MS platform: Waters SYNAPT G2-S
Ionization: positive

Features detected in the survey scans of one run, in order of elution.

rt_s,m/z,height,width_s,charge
206,203.071,2.8e3,12,-
206,429.186,2.6e3,20,-
206,247.096,2.2e3,20,-
206,263.128,1.9e3,20,-
206,277.142,1.6e3,65,-
206,282.132,1.2e3,42,-
206,411.128,5.9e2,24,-
206,185.132,5.8e2,119,-
210,237.044,2.0e3,33,-
210,229.141,2.0e3,20,-
210,288.127,1.5e3,28,-
210,428.158,1.0e3,40,-
214,365.120,2.2e3,28,-
214,225.044,2.0e3,40,-
214,427.229,1.3e3,20,-
214,321.167,1.3e3,33,-
214,309.167,1.3e3,12,-
214,181.105,7.2e2,62,-
214,251.164,5.0e2,48,-
214,325.056,3.6e2,28,-
218,355.172,2.1e3,21,-
218,431.186,1.2e3,53,-
218,259.097,1.2e3,37,-
218,241.141,9.1e2,28,-
218,327.198,8.0e2,32,-
218,395.201,7.0e2,25,-
218,323.183,5.7e2,52,-
223,189.091,2.4e3,20,-
223,231.101,2.4e3,20,-
223,221.116,2.1e3,20,-
223,173.079,8.3e2,93,-
223,405.112,7.7e2,20,-
223,413.176,7.5e2,122,-
223,388.167,7.1e2,20,-
223,152.986,6.6e2,133,-
223,294.131,6.0e2,32,-
223,217.105,5.7e2,49,-
223,120.081,5.4e2,45,-
223,269.913,5.3e2,65,-
226,473.199,2.8e3,49,-
226,250.119,2.7e3,12,-
226,136.931,1.1e3,167,-
226,359.183,6.1e2,24,-
226,413.214,6.0e2,15,-
226,252.129,4.9e2,37,-
231,327.167,2.4e3,40,-
231,443.154,1.9e3,28,-
231,425.178,1.8e3,17,-
231,421.110,1.5e3,12,-
231,292.119,6.7e2,35,-
231,306.134,6.1e2,32,-
231,252.045,6.0e2,25,-
234,266.109,1.1e3,28,-
234,501.261,6.9e2,20,-
234,523.252,6.8e2,37,-
234,286.921,4.2e2,24,-
238,185.116,2.6e3,28,-
238,441.212,2.2e3,20,-
238,380.167,1.2e3,40,-
238,358.186,8.4e2,28,-
243,549.268,1.9e3,20,-
243,481.217,1.8e3,17,-
243,308.186,1.6e3,20,-
243,303.170,1.1e3,25,-
243,245.117,6.1e2,20,-
243,309.168,4.6e2,17,-
246,548.270,2.7e3,17,-
246,133.065,2.2e3,17,-
246,423.127,2.1e3,37,-
246,511.169,2.1e3,24,-
246,182.058,1.5e3,45,-
246,349.095,1.1e3,40,-
246,439.196,4.3e2,25,-
251,139.007,2.7e3,24,-
251,397.147,2.7e3,20,-
251,320.001,2.4e3,12,-
251,227.127,2.1e3,37,-
251,373.147,1.4e3,28,-
251,281.102,1.2e3,41,-
251,187.148,3.5e2,24,-
255,141.984,8.5e2,191,-
255,271.205,6.2e2,45,-
255,209.928,5.8e2,138,-
259,105.070,3.0e3,15,-
259,229.122,2.6e3,24,-
259,219.138,2.4e3,15,-
259,165.127,2.2e3,40,-
259,223.132,2.2e3,32,-
259,123.081,2.1e3,20,-
259,132.081,1.8e3,32,-
259,201.127,1.8e3,32,-
259,141.018,1.7e3,45,-
259,143.086,1.7e3,40,-
259,461.311,1.6e3,20,-
259,326.081,1.6e3,20,-
259,163.112,1.6e3,20,-
259,187.112,1.5e3,20,-
259,128.063,1.1e3,40,-
259,189.127,9.3e2,41,-
259,145.065,8.9e2,37,-
259,211.112,8.7e2,28,-
259,154.967,5.9e2,68,-
263,426.149,2.0e3,28,-
263,177.128,1.9e3,25,-
263,273.111,1.8e3,72,-
263,137.060,1.7e3,28,-
263,269.106,8.1e2,37,-
266,233.153,2.1e3,20,-
266,505.239,1.2e3,45,-
271,403.089,2.9e3,32,-
271,310.086,2.9e3,45,-
271,147.117,2.4e3,17,-
271,211.133,2.0e3,25,-
271,356.243,1.6e3,20,-
271,301.163,1.6e3,28,-
271,141.070,1.1e3,24,-
271,382.071,1.1e3,32,-
271,453.101,8.8e2,37,-
271,142.966,8.6e2,154,-
271,202.048,8.4e2,25,-
271,232.997,5.7e2,20,-
271,153.023,5.4e2,57,-
271,237.934,4.3e2,76,-
275,407.167,2.7e3,12,-
275,289.106,1.3e3,102,-
275,301.072,7.0e2,17,-
275,187.149,5.5e2,17,-
275,307.152,5.3e2,17,-
275,409.219,3.0e2,41,-
279,291.120,3.0e3,20,-
279,140.068,2.0e3,187,-
279,454.212,2.9e2,36,-
283,298.201,3.0e3,28,-
283,373.147,2.2e3,13,-
283,126.972,1.6e3,196,-
283,191.143,9.9e2,23,-
283,545.284,9.8e2,15,-
283,213.922,3.6e2,28,-
288,457.204,2.8e3,20,-
288,125.096,2.7e3,20,-
288,427.233,1.9e3,36,-
288,487.218,1.5e3,20,-
288,112.956,1.4e3,158,-
288,281.173,8.5e2,64,-
288,269.910,7.1e2,56,-
288,222.960,3.5e2,85,-
291,268.910,3.0e3,130,-
291,130.967,1.4e3,182,-
291,251.163,1.3e3,23,-
291,236.939,1.2e3,150,-
291,158.962,1.1e3,179,-
291,194.117,8.5e2,61,-
291,476.247,7.7e2,28,-
291,301.076,7.5e2,69,-
291,171.149,7.4e2,175,-
295,177.055,2.5e3,23,-
295,197.081,1.7e3,15,-
295,191.941,1.6e3,85,-
295,208.944,1.6e3,157,-
295,318.227,9.5e2,28,-
295,471.182,8.4e2,48,-
295,521.234,5.8e2,28,-
295,227.884,3.8e2,65,-
295,102.013,3.5e2,36,-
299,209.116,2.6e3,17,-
299,471.218,1.4e3,17,-
299,475.247,1.4e3,28,-
299,293.186,1.3e3,32,-
299,209.939,8.8e2,93,-
299,120.081,8.7e2,28,-
299,144.992,7.6e2,165,-
299,309.181,5.5e2,23,-
299,197.915,5.2e2,48,-
303,422.227,1.4e3,16,-
303,159.957,1.2e3,125,-
303,372.237,1.1e3,21,-
303,452.187,1.0e3,23,-
303,298.051,9.4e2,16,-
303,181.933,8.0e2,77,-
303,286.921,6.5e2,65,-
303,423.162,4.5e2,43,-
303,131.962,2.3e2,28,-
308,305.147,2.1e3,20,-
308,192.949,1.1e3,145,-
308,383.129,1.0e3,21,-
308,210.034,5.7e2,53,-
308,247.893,3.8e2,25,-
311,245.894,1.9e3,76,-
311,151.922,1.3e3,157,-
311,250.900,1.1e3,81,-
311,125.986,1.0e3,183,-
311,117.935,9.9e2,182,-
311,192.922,8.7e2,133,-
311,217.158,8.1e2,32,-
311,411.234,6.6e2,33,-
311,131.951,6.6e2,158,-
311,179.918,4.2e2,78,-
311,270.908,4.1e2,52,-
311,207.100,3.3e2,25,-
316,133.065,3.0e3,23,-
316,167.917,1.5e3,142,-
316,399.162,1.5e3,20,-
316,218.928,1.4e3,138,-
316,407.130,1.4e3,33,-
316,149.060,7.7e2,20,-
316,358.128,6.0e2,16,-
316,184.885,4.0e2,108,-
316,307.862,3.2e2,33,-
319,297.221,2.5e3,15,-
319,459.211,1.1e3,20,-
319,114.971,8.2e2,158,-
319,107.049,5.3e2,65,-
319,143.086,4.2e2,23,-
319,195.068,3.1e2,32,-
319,156.043,3.0e2,20,-
323,425.140,2.9e3,37,-
323,239.059,1.6e3,56,-
323,153.023,1.4e3,28,-
323,205.123,1.2e3,15,-
323,254.023,1.2e3,28,-
323,141.959,1.0e3,73,-
323,196.097,9.7e2,28,-
323,124.085,8.6e2,28,-
323,124.076,2.5e2,25,-
328,331.209,4.7e2,20,-
328,101.940,4.4e2,73,-
328,223.907,3.9e2,65,-
331,346.181,1.8e3,28,-
331,108.081,1.4e3,33,-
331,558.810,1.3e3,17,-
331,477.173,7.7e2,28,-
331,191.935,7.1e2,25,-
331,172.070,6.3e2,45,-
336,247.097,2.1e3,21,-
336,698.260,1.6e3,17,-
336,558.610,1.4e3,20,-
336,698.512,1.1e3,20,-
336,269.908,5.0e2,32,-
339,373.147,1.5e3,29,-
339,309.936,6.1e2,81,-
339,215.143,3.7e2,25,-
344,473.234,1.7e3,33,-
344,130.050,1.3e3,29,-
344,486.234,1.1e3,15,-
344,191.144,8.4e2,29,-
348,285.182,2.0e3,28,-
348,415.157,1.6e3,42,-
351,611.324,3.0e3,20,-
351,309.131,2.1e3,33,-
351,414.269,7.2e2,182,-
356,324.181,2.6e3,25,-
356,236.169,1.9e3,33,-
356,488.246,1.3e3,16,-
356,530.248,1.3e3,17,-
356,437.142,9.4e2,29,-
356,170.096,8.9e2,57,-
360,281.137,3.0e3,58,-
360,259.131,3.0e3,50,-
360,183.117,2.5e3,67,-
360,409.182,2.3e3,50,-
360,219.138,2.1e3,62,-
360,205.123,1.6e3,79,-
360,469.167,1.4e3,24,-
365,193.122,2.4e3,22,-
365,413.214,2.1e3,21,-
365,129.069,1.5e3,99,-
365,141.019,1.1e3,29,-
365,177.091,9.9e2,22,-
368,207.102,2.9e3,41,-
368,254.146,2.0e3,38,-
368,128.062,2.0e3,75,-
368,499.214,1.8e3,29,-
368,397.256,1.6e3,43,-
368,227.143,1.5e3,58,-
368,581.235,1.4e3,33,-
368,497.200,1.0e3,41,-
368,121.065,1.0e3,43,-
373,151.112,2.8e3,46,-
373,363.178,2.7e3,62,-
373,571.307,2.2e3,38,-
373,527.246,2.1e3,38,-
373,325.199,1.8e3,80,-
373,126.092,1.7e3,44,-
373,135.081,1.6e3,62,-
373,379.173,1.1e3,29,-
377,251.179,3.0e3,41,-
377,429.173,2.6e3,41,-
377,107.086,2.5e3,72,-
377,109.101,2.3e3,67,-
377,167.107,2.1e3,33,-
377,499.210,1.7e3,51,-
377,157.102,1.4e3,75,-
377,425.215,1.3e3,34,-
377,511.215,1.2e3,21,-
380,555.275,2.7e3,21,-
380,203.143,2.1e3,84,-
380,171.117,1.9e3,92,-
380,335.147,1.4e3,45,-
380,197.133,1.3e3,58,-
380,344.189,1.3e3,24,-
380,383.203,1.2e3,46,-
380,152.062,1.1e3,53,-
385,441.172,2.8e3,29,-
385,317.174,1.9e3,24,-
385,497.235,1.6e3,50,-
385,307.152,1.4e3,67,-
385,525.228,1.4e3,50,-
385,189.128,1.3e3,79,-
385,263.201,9.9e2,66,-
389,425.178,3.0e3,62,-
389,309.167,2.9e3,70,-
389,323.146,2.7e3,29,-
389,351.214,2.7e3,29,-
389,172.976,2.7e3,100,-
389,411.235,2.7e3,26,-
389,487.251,2.6e3,21,-
389,105.070,2.5e3,75,-
389,735.357,2.3e3,22,-
389,163.112,2.2e3,50,-
389,147.080,2.0e3,58,-
389,249.148,1.9e3,33,-
389,227.180,1.9e3,50,-
389,177.164,1.8e3,53,-
389,232.997,1.8e3,46,-
389,353.193,1.6e3,72,-
389,143.086,1.5e3,80,-
389,451.157,1.5e3,33,-
389,310.165,1.4e3,26,-
389,241.195,1.4e3,70,-
389,231.175,1.4e3,63,-
389,211.148,1.3e3,70,-
389,271.169,1.3e3,62,-
389,557.292,1.2e3,41,-
389,333.167,1.2e3,33,-
389,335.221,1.2e3,70,-
389,114.066,1.2e3,63,-
389,377.193,1.1e3,75,-
389,173.096,1.1e3,58,-
389,213.128,8.8e2,41,-
394,337.162,3.0e3,22,-
394,279.157,3.0e3,58,-
394,249.110,3.0e3,29,-
394,261.147,2.9e3,50,-
394,265.142,2.7e3,65,-
394,335.184,2.4e3,33,-
394,347.183,2.1e3,53,-
394,173.133,2.1e3,84,-
394,303.158,2.0e3,50,-
394,367.209,1.9e3,72,-
394,319.152,1.8e3,58,-
394,213.164,1.5e3,74,-
394,551.245,1.5e3,41,-
394,499.250,1.4e3,46,-
394,353.230,1.4e3,34,-
394,439.233,1.2e3,63,-
394,509.238,1.0e3,41,-
397,511.250,2.9e3,45,-
397,239.163,2.8e3,53,-
397,289.141,2.4e3,29,-
397,391.208,1.8e3,62,-
397,509.271,1.7e3,55,-
397,259.169,1.6e3,55,-
397,333.205,1.4e3,70,-
397,417.223,1.2e3,49,-
397,437.251,8.8e2,53,-
402,553.260,3.0e3,34,-
402,409.219,2.7e3,53,-
402,289.179,2.5e3,29,-
402,407.204,2.1e3,50,-
402,207.138,1.6e3,74,-
402,463.192,1.4e3,38,-
402,277.179,1.4e3,80,-
402,309.204,9.4e2,83,-
406,217.159,2.9e3,67,-
406,483.219,2.7e3,75,-
406,307.190,2.3e3,50,-
406,118.065,2.0e3,75,-
406,351.178,1.8e3,50,-
406,261.185,1.5e3,58,-
406,337.199,1.4e3,37,-
406,453.246,1.1e3,53,-
406,395.205,1.1e3,24,-
409,201.164,2.6e3,67,-
409,467.225,2.6e3,53,-
409,495.219,2.6e3,70,-
409,275.200,2.3e3,50,-
409,419.239,2.1e3,46,-
409,249.185,1.9e3,72,-
409,243.211,1.9e3,53,-
409,539.281,1.8e3,50,-
409,229.195,1.7e3,67,-
409,301.179,1.7e3,50,-
409,215.180,1.7e3,66,-
409,185.133,1.6e3,75,-
409,375.214,1.3e3,58,-
414,443.224,2.9e3,21,-
414,149.133,2.6e3,74,-
414,355.209,1.9e3,29,-
414,425.214,1.5e3,29,-
414,565.299,1.5e3,42,-
